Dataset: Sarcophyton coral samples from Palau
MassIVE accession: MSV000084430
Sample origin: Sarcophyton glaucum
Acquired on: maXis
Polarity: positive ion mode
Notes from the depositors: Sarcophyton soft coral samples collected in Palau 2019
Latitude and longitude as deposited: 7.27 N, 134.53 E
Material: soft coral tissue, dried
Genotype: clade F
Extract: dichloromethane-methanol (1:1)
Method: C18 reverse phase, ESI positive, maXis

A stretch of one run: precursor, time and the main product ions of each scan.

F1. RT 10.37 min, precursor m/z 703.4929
"242.148","1"
"299.186","2"
"347.247","1"
"352.310","1"
"393.198","2"
"416.311","1"
"430.336","1"
"447.246","17"
"448.250","6"
"449.258","2"
"480.309","1"
"555.437","6"
"556.442","3"
"581.452","1"
"641.477","1"
"644.525","1"
"701.505","1"
"703.493","100"

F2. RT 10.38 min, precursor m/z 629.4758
"247.152","3"
"265.163","6"
"266.168","1"
"293.162","2"
"310.264","1"
"371.211","7"
"372.215","1"
"373.226","2"
"387.278","1"
"405.291","5"
"406.297","1"
"489.356","1"
"611.465","1"
"612.468","1"
"626.480","1"
"626.535","1"
"627.461","7"
"629.475","100"

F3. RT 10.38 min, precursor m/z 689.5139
"334.301","3"
"343.213","3"
"372.279","3"
"394.325","3"
"403.239","3"
"433.266","21"
"434.270","7"
"436.279","6"
"458.327","2"
"567.476","2"
"605.455","5"
"606.457","2"
"627.495","10"
"628.508","4"
"629.509","2"
"686.507","4"
"687.517","28"
"689.513","100"

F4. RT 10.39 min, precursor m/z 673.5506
"137.042","2"
"179.058","2"
"417.303","47"
"418.307","13"
"419.309","2"
"670.500","2"
"671.507","2"
"673.550","100"

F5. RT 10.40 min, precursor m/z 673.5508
"137.042","3"
"179.057","2"
"417.303","57"
"418.307","15"
"419.310","2"
"670.507","1"
"671.499","3"
"673.550","100"

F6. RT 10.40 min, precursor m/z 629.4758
"247.151","3"
"248.156","1"
"265.163","8"
"266.166","1"
"293.161","2"
"310.260","1"
"371.211","17"
"372.214","5"
"373.228","4"
"374.227","1"
"405.291","6"
"406.295","1"
"566.459","1"
"611.469","1"
"626.481","1"
"626.530","2"
"627.462","11"
"629.476","100"

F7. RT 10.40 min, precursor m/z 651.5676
"115.057","100"
"116.060","6"
"141.040","6"
"157.074","6"
"159.093","8"
"315.220","4"
"332.248","6"
"359.298","7"
"377.308","31"
"378.312","9"
"395.320","64"
"396.248","11"
"396.324","17"
"574.477","4"
"588.494","19"
"589.499","6"
"648.501","4"
"649.530","7"

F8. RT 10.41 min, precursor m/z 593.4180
"112.083","9"
"161.111","5"
"201.144","4"
"309.208","21"
"325.204","22"
"326.208","4"
"337.168","34"
"337.202","6"
"338.170","11"
"339.182","22"
"339.220","14"
"341.198","15"
"590.440","8"
"590.482","6"
"590.549","12"
"591.440","28"
"591.555","5"
"593.418","100"

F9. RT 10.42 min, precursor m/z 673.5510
"137.043","3"
"179.058","3"
"310.262","2"
"417.303","62"
"418.306","16"
"419.309","3"
"670.501","2"
"671.488","11"
"673.549","100"

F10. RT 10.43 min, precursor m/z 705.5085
"438.295","3"
"447.245","2"
"449.261","100"
"450.265","31"
"451.269","5"
"642.545","3"
"703.495","6"
"705.507","4"

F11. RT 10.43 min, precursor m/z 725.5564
"337.262","2"
"469.310","35"
"470.313","9"
"471.314","2"
"593.510","3"
"594.509","1"
"723.546","1"
"725.556","100"

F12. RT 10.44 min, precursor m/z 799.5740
"104.076","12"
"132.075","5"
"184.052","100"
"185.055","8"
"511.318","6"
"512.325","3"
"513.339","30"
"514.340","6"
"796.589","7"
"796.623","8"
"797.578","7"
"797.625","6"
"799.573","89"

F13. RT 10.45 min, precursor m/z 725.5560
"337.261","2"
"469.310","38"
"470.314","11"
"471.317","2"
"593.512","3"
"594.516","1"
"723.562","1"
"725.556","100"

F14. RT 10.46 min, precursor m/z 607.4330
"105.039","3"
"109.071","4"
"131.059","3"
"133.074","3"
"135.091","3"
"147.092","6"
"157.076","4"
"159.092","4"
"171.095","4"
"251.166","4"
"279.164","3"
"351.184","100"
"352.187","27"
"353.198","24"
"355.215","10"
"604.496","23"
"605.466","7"
"607.432","60"

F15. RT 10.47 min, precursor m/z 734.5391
"175.126","8"
"215.163","8"
"243.194","10"
"383.359","29"
"384.366","14"
"416.308","23"
"417.312","8"
"428.369","8"
"449.259","6"
"451.269","10"
"480.310","38"
"481.317","8"
"670.536","23"
"671.542","18"
"731.574","10"
"732.528","9"
"732.570","8"
"734.538","100"

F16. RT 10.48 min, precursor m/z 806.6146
"184.052","1"
"496.325","1"
"803.604","1"
"806.615","100"

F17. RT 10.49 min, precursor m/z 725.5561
"135.090","12"
"147.091","3"
"178.010","12"
"248.057","7"
"352.162","3"
"434.248","9"
"435.248","4"
"452.256","20"
"453.259","3"
"469.307","30"
"470.269","4"
"470.313","7"
"495.261","3"
"551.325","3"
"685.434","3"
"722.536","4"
"723.554","5"
"725.557","100"

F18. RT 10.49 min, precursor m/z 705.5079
"147.093","3"
"438.292","3"
"447.247","5"
"448.247","3"
"449.261","100"
"450.266","31"
"451.272","4"
"454.290","11"
"642.545","3"
"702.522","7"
"703.497","13"
"705.508","36"

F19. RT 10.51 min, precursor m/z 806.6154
"184.051","1"
"803.608","1"
"806.616","100"

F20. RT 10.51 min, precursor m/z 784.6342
"259.226","16"
"260.231","4"
"276.255","100"
"277.258","21"
"294.267","11"
"328.311","17"
"329.314","5"
"394.361","5"
"424.372","16"
"425.375","4"
"586.555","30"
"587.557","15"
"588.568","9"
"589.577","4"
"604.564","18"
"605.569","10"
"766.619","10"
"767.624","6"

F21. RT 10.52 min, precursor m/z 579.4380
"95.054","3"
"107.055","3"
"109.071","4"
"121.073","4"
"123.089","4"
"135.090","6"
"147.092","3"
"149.108","3"
"161.109","3"
"163.125","4"
"175.127","5"
"177.143","6"
"189.144","6"
"245.211","7"
"323.188","100"
"324.191","20"
"325.203","15"
"579.437","48"

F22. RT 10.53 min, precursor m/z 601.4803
"285.206","2"
"343.214","1"
"345.231","12"
"346.234","3"
"541.458","17"
"542.462","7"
"543.465","1"
"599.465","3"
"601.480","100"

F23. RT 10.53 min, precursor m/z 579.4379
"107.055","3"
"109.071","3"
"121.072","4"
"123.089","4"
"133.074","3"
"135.090","6"
"147.092","3"
"149.108","3"
"161.109","3"
"163.125","4"
"175.126","4"
"177.142","4"
"189.143","4"
"245.211","5"
"323.188","100"
"324.191","24"
"325.202","11"
"579.438","44"

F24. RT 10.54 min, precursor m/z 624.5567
"108.018","5"
"149.108","3"
"175.127","4"
"189.143","4"
"245.211","7"
"309.208","3"
"324.195","3"
"336.316","13"
"367.215","4"
"369.235","6"
"477.984","5"
"540.004","13"
"558.018","4"
"565.458","6"
"621.440","5"
"622.029","100"
"622.483","6"
"623.031","18"

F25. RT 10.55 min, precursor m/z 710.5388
"135.090","1"
"334.302","1"
"451.273","2"
"452.319","2"
"454.292","58"
"455.294","14"
"456.292","4"
"480.307","2"
"551.327","2"
"601.473","1"
"607.393","2"
"644.555","2"
"707.544","4"
"708.553","6"
"710.538","100"

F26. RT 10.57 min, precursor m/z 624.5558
"309.207","3"
"367.215","4"
"367.249","4"
"369.232","4"
"371.208","3"
"393.965","3"
"477.990","4"
"540.005","10"
"558.017","3"
"560.507","3"
"563.443","5"
"565.456","5"
"567.474","4"
"621.446","5"
"621.484","4"
"622.028","100"
"622.486","6"
"623.032","16"

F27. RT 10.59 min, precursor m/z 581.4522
"323.188","16"
"324.193","4"
"325.203","100"
"326.206","22"
"327.214","5"
"579.437","85"
"581.452","77"

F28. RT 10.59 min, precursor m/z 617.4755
"294.266","8"
"301.202","12"
"303.220","4"
"357.233","3"
"358.235","3"
"361.226","12"
"362.232","3"
"501.389","6"
"502.391","2"
"540.003","2"
"555.435","9"
"556.439","3"
"557.453","36"
"558.456","16"
"559.464","2"
"614.482","9"
"615.467","16"
"617.476","100"

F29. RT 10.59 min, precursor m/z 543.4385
"135.091","8"
"149.072","7"
"164.059","10"
"165.068","100"
"166.072","11"
"177.069","8"
"189.070","6"
"191.087","9"
"203.087","15"
"205.104","17"
"231.119","7"
"259.155","8"
"265.258","8"
"287.187","15"
"291.181","6"
"306.205","8"
"541.416","13"
"543.434","22"

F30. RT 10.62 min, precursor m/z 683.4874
"323.224","4"
"339.220","9"
"360.278","10"
"367.217","4"
"383.248","21"
"384.252","6"
"399.243","84"
"400.246","23"
"424.280","21"
"425.281","7"
"427.240","6"
"445.252","4"
"616.527","19"
"617.530","9"
"623.465","5"
"680.527","74"
"681.529","36"
"683.487","100"

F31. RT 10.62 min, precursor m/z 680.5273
"339.219","8"
"360.279","13"
"362.294","4"
"383.248","17"
"384.248","4"
"399.244","78"
"400.248","12"
"424.280","29"
"425.283","9"
"427.239","6"
"445.252","4"
"613.534","4"
"616.527","35"
"617.530","13"
"623.466","4"
"677.533","14"
"678.539","5"
"680.527","100"

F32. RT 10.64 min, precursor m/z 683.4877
"339.221","7"
"360.279","14"
"361.283","5"
"362.292","5"
"383.247","15"
"399.244","60"
"400.248","16"
"424.280","37"
"425.282","10"
"431.322","6"
"445.250","4"
"616.528","33"
"617.530","16"
"618.532","4"
"623.468","4"
"680.527","100"
"681.530","53"
"683.487","63"

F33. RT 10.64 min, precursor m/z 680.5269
"360.279","11"
"361.283","3"
"362.294","5"
"383.249","6"
"399.244","26"
"400.247","5"
"422.300","3"
"423.304","3"
"424.279","34"
"425.281","8"
"426.277","3"
"613.537","5"
"616.528","27"
"617.531","12"
"618.535","3"
"677.535","19"
"678.531","8"
"680.527","100"

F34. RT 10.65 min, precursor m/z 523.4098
"79.020","3"
"131.057","4"
"157.077","6"
"159.092","6"
"185.112","4"
"187.125","3"
"237.094","3"
"267.157","20"
"267.196","6"
"268.161","6"
"268.197","4"
"268.282","4"
"270.211","3"
"271.231","3"
"307.138","4"
"520.504","3"
"521.312","4"
"523.411","100"

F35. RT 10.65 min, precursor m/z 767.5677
"184.054","1"
"195.078","1"
"337.257","1"
"511.321","36"
"512.326","11"
"513.335","2"
"707.563","1"
"709.519","1"
"764.570","1"
"764.647","1"
"765.443","1"
"765.569","4"
"767.567","100"

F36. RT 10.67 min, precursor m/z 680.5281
"360.279","14"
"361.283","4"
"362.293","5"
"399.244","4"
"422.300","2"
"423.304","3"
"424.281","31"
"425.284","8"
"426.273","2"
"427.281","2"
"545.489","2"
"613.534","4"
"616.528","28"
"617.533","12"
"618.538","3"
"677.535","11"
"678.531","7"
"680.527","100"

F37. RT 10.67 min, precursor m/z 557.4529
"135.091","1"
"165.070","1"
"235.116","1"
"299.187","7"
"300.193","1"
"301.202","27"
"302.205","7"
"303.213","1"
"554.419","1"
"555.300","1"
"555.436","36"
"557.452","100"

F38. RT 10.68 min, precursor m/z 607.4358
"107.056","5"
"119.056","4"
"147.094","7"
"157.077","4"
"186.128","4"
"191.123","5"
"199.093","6"
"225.112","5"
"251.164","5"
"325.205","8"
"349.199","5"
"351.184","22"
"353.200","84"
"354.202","9"
"355.215","21"
"604.497","23"
"605.464","23"
"607.434","100"

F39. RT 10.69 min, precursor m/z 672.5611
"90.004","4"
"108.018","19"
"334.301","7"
"352.312","100"
"353.316","25"
"354.319","2"
"398.302","5"
"416.313","39"
"417.317","11"
"418.315","3"

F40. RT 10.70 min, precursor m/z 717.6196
"90.004","4"
"108.018","23"
"334.301","4"
"352.312","100"
"353.316","25"
"354.318","3"
"398.303","9"
"399.305","3"
"416.313","93"
"417.316","26"
"418.314","8"

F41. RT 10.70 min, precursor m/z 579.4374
"105.039","3"
"133.074","3"
"161.108","3"
"175.128","4"
"323.188","100"
"324.190","24"
"325.202","47"
"326.207","8"
"327.217","9"
"341.199","3"
"576.500","3"
"577.425","9"
"579.438","50"

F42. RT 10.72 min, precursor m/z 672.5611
"90.004","5"
"108.018","22"
"334.301","7"
"352.312","100"
"353.316","26"
"354.318","3"
"398.302","5"
"416.313","40"
"417.316","11"
"418.316","3"

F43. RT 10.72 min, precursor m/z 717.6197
"90.005","4"
"108.017","26"
"334.300","4"
"352.312","100"
"353.316","24"
"354.319","3"
"398.303","8"
"399.303","2"
"416.313","94"
"417.317","28"
"418.313","7"

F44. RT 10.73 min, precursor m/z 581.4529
"147.091","2"
"159.094","2"
"266.277","4"
"308.283","7"
"323.188","16"
"324.192","7"
"325.204","36"
"326.207","10"
"326.294","2"
"327.219","25"
"328.218","5"
"537.460","3"
"565.457","2"
"578.590","4"
"578.663","2"
"579.438","29"
"579.589","2"
"581.452","100"

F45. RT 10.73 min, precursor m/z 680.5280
"358.297","7"
"359.303","6"
"360.278","16"
"361.283","5"
"399.245","4"
"422.303","14"
"423.306","18"
"424.283","29"
"425.285","12"
"545.490","5"
"613.537","25"
"614.535","6"
"616.526","24"
"617.529","16"
"676.527","4"
"677.535","88"
"678.537","32"
"680.525","100"

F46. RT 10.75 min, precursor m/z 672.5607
"90.004","3"
"108.018","19"
"334.300","6"
"352.312","100"
"353.315","24"
"354.317","3"
"398.303","4"
"416.313","37"
"417.317","12"
"418.314","3"
"422.301","4"
"612.530","3"

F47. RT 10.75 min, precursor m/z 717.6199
"90.005","4"
"108.018","27"
"334.301","5"
"352.312","100"
"353.315","26"
"354.319","3"
"398.302","9"
"416.313","92"
"417.316","24"
"418.314","6"
"715.549","2"

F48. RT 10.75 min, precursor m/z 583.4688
"266.270","8"
"308.284","5"
"309.286","1"
"324.188","1"
"325.204","6"
"326.208","2"
"326.293","3"
"327.219","31"
"328.224","6"
"329.199","2"
"335.244","1"
"564.536","1"
"580.441","3"
"581.276","1"
"581.453","49"
"583.469","100"

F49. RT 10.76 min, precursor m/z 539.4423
"93.039","3"
"119.057","3"
"121.073","3"
"159.093","3"
"165.070","5"
"171.093","4"
"187.125","3"
"281.175","16"
"282.263","5"
"283.190","94"
"284.194","17"
"285.206","4"
"536.414","25"
"536.610","6"
"537.260","4"
"537.424","100"
"537.619","3"
"539.438","37"

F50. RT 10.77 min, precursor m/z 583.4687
"266.270","8"
"267.273","2"
"284.283","1"
"308.284","7"
"309.286","2"
"325.203","4"
"326.205","1"
"326.295","4"
"327.219","29"
"327.298","1"
"328.222","7"
"329.202","1"
"329.231","1"
"335.247","1"
"564.539","2"
"580.444","1"
"581.453","26"
"583.469","100"

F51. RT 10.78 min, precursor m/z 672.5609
"90.004","3"
"108.017","18"
"334.301","6"
"352.312","100"
"353.316","24"
"354.319","3"
"398.298","4"
"416.313","36"
"417.317","10"
"418.315","3"
"422.301","3"
"604.525","4"
"606.543","2"
"608.502","4"
"612.533","3"
"669.545","4"
"670.534","3"

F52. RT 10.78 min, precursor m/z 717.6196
"90.004","6"
"108.017","27"
"334.302","6"
"349.189","8"
"352.312","100"
"353.315","24"
"354.318","4"
"398.304","5"
"416.313","87"
"417.317","24"
"418.314","5"
"438.297","3"
"714.549","2"
"715.574","4"

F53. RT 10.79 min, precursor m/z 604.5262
"147.092","2"
"161.109","2"
"179.121","5"
"323.185","4"
"325.202","2"
"345.231","19"
"346.235","7"
"347.246","10"
"348.278","60"
"349.282","18"
"351.186","4"
"541.456","3"
"543.475","2"
"601.480","40"
"601.554","9"
"602.483","22"
"602.556","7"
"604.526","100"

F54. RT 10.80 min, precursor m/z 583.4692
"266.270","13"
"267.273","2"
"282.267","3"
"284.282","2"
"300.279","2"
"308.284","8"
"309.287","2"
"325.204","2"
"326.296","3"
"327.220","48"
"328.222","11"
"329.229","2"
"546.523","3"
"564.534","5"
"565.539","2"
"566.549","3"
"581.453","9"
"583.469","100"

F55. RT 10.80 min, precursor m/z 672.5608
"90.003","3"
"108.018","21"
"334.301","7"
"335.307","2"
"352.313","100"
"353.316","22"
"354.317","2"
"398.301","5"
"416.313","34"
"417.317","11"
"418.320","3"
"604.528","7"
"605.532","5"
"606.542","5"
"607.548","2"
"608.498","2"
"669.539","6"
"670.554","4"

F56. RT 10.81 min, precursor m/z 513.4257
"81.035","4"
"110.077","2"
"121.074","2"
"179.123","2"
"199.123","2"
"254.227","3"
"256.251","11"
"257.175","2"
"257.249","2"
"283.249","4"
"284.263","2"
"511.399","2"
"513.426","100"

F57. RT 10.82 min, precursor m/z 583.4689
"264.254","6"
"266.271","7"
"282.266","8"
"284.283","4"
"300.278","7"
"308.284","4"
"318.289","3"
"327.220","75"
"328.223","19"
"329.225","3"
"546.521","2"
"548.538","2"
"564.532","6"
"565.536","2"
"566.548","10"
"567.552","4"
"581.452","6"
"583.469","100"

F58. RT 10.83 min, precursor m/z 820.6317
"184.054","1"
"759.529","1"
"760.540","1"
"820.632","100"

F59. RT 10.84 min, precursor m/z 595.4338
"105.039","1"
"109.071","1"
"121.073","1"
"159.093","2"
"309.206","2"
"311.184","1"
"323.185","1"
"337.200","2"
"339.220","7"
"340.219","2"
"341.201","3"
"343.204","1"
"525.423","1"
"592.524","4"
"593.388","1"
"593.451","4"
"593.521","2"
"595.434","100"

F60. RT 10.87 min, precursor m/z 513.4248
"117.036","2"
"137.109","3"
"153.064","3"
"193.062","3"
"195.083","3"
"251.112","3"
"256.187","3"
"256.249","20"
"267.104","3"
"274.256","4"
"283.249","16"
"285.255","3"
"335.149","2"
"339.128","3"
"510.323","3"
"511.242","5"
"511.405","5"
"513.425","100"

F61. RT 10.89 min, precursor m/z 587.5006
"112.083","2"
"165.066","1"
"264.251","1"
"282.264","1"
"285.210","2"
"300.276","1"
"303.218","10"
"304.220","3"
"327.218","10"
"328.223","12"
"329.196","2"
"329.231","4"
"330.232","1"
"330.268","2"
"566.542","1"
"584.472","27"
"585.477","20"
"587.500","100"

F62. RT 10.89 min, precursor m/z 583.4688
"175.128","1"
"303.218","5"
"325.203","10"
"326.203","2"
"327.219","67"
"328.222","14"
"329.233","4"
"566.548","2"
"580.439","2"
"581.452","38"
"583.469","100"

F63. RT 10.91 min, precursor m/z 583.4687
"133.076","2"
"145.076","2"
"147.092","2"
"175.125","2"
"284.248","2"
"285.207","2"
"325.203","19"
"326.206","4"
"327.219","75"
"328.223","16"
"329.234","9"
"580.441","4"
"581.277","2"
"581.454","47"
"583.468","100"

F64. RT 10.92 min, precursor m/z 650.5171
"113.031","1"
"137.055","1"
"283.230","1"
"330.267","10"
"331.269","2"
"332.281","4"
"333.285","1"
"348.280","2"
"394.268","22"
"395.272","6"
"396.269","1"
"586.516","34"
"587.519","14"
"588.520","3"
"635.492","1"
"647.529","1"
"648.503","1"
"650.515","100"

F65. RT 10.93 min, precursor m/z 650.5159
"113.031","1"
"137.054","1"
"330.266","12"
"331.270","3"
"332.282","4"
"333.282","1"
"348.279","2"
"394.268","26"
"395.271","7"
"396.270","2"
"404.307","1"
"586.516","37"
"587.520","15"
"588.522","3"
"650.515","100"

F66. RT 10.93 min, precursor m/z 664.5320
"123.036","1"
"136.046","2"
"206.133","1"
"276.219","1"
"344.283","14"
"345.289","3"
"346.297","2"
"408.284","32"
"409.287","11"
"410.279","2"
"422.299","3"
"600.532","34"
"601.535","12"
"602.536","3"
"649.505","1"
"661.500","1"
"662.521","1"
"664.532","100"

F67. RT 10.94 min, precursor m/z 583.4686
"121.075","3"
"159.092","3"
"175.128","5"
"303.220","6"
"306.211","3"
"325.203","20"
"326.205","7"
"327.219","42"
"328.221","11"
"329.200","4"
"329.236","24"
"330.240","3"
"565.450","3"
"580.435","6"
"580.635","4"
"581.279","4"
"581.454","69"
"583.467","100"

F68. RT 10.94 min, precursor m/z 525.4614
"105.039","13"
"123.089","15"
"133.074","17"
"145.077","14"
"147.091","38"
"159.093","19"
"161.108","19"
"171.094","19"
"173.109","17"
"185.113","18"
"187.127","22"
"199.129","14"
"213.144","47"
"227.163","11"
"269.213","100"
"270.214","21"
"522.594","26"
"523.594","11"

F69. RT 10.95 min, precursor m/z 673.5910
"108.017","3"
"308.284","100"
"309.287","21"
"352.312","4"
"354.273","5"
"356.283","4"
"372.285","56"
"373.288","12"
"374.282","3"
"416.226","32"
"417.232","8"
"418.225","8"
"420.286","6"
"564.531","8"
"612.529","6"
"628.533","3"
"670.544","5"
"671.525","5"

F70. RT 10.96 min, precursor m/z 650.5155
"113.031","1"
"137.055","2"
"330.267","14"
"331.270","3"
"332.282","5"
"333.286","1"
"348.277","2"
"394.268","29"
"395.272","7"
"396.268","2"
"404.305","1"
"586.516","42"
"587.519","17"
"588.522","3"
"635.493","1"
"650.516","100"

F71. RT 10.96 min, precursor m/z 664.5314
"136.048","2"
"279.105","2"
"344.283","10"
"345.285","2"
"358.299","6"
"408.285","23"
"409.286","6"
"410.274","3"
"422.301","12"
"423.308","3"
"495.263","4"
"600.532","31"
"601.536","14"
"602.513","5"
"661.490","3"
"662.487","3"
"662.518","3"
"664.532","100"

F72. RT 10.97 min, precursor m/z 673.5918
"108.017","6"
"308.283","100"
"309.287","23"
"352.311","4"
"354.273","11"
"372.285","54"
"373.288","13"
"374.285","4"
"416.226","24"
"417.227","4"
"418.224","8"
"420.285","7"
"564.533","9"
"565.542","3"
"612.534","8"
"628.533","5"
"670.546","6"
"671.524","10"

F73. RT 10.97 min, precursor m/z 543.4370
"133.073","2"
"159.092","3"
"161.108","2"
"171.093","1"
"173.110","5"
"197.113","1"
"201.144","1"
"213.146","2"
"225.147","2"
"267.196","7"
"268.199","2"
"285.208","35"
"286.211","7"
"287.185","12"
"288.186","3"
"540.444","1"
"541.447","2"
"543.436","100"

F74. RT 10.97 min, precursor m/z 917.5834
"503.239","6"
"521.252","6"
"552.271","13"
"565.244","12"
"579.260","30"
"580.262","18"
"606.246","8"
"607.255","28"
"608.257","10"
"639.282","72"
"640.285","30"
"641.289","7"
"799.557","8"
"858.577","5"
"885.556","47"
"886.560","26"
"887.563","9"
"917.583","100"
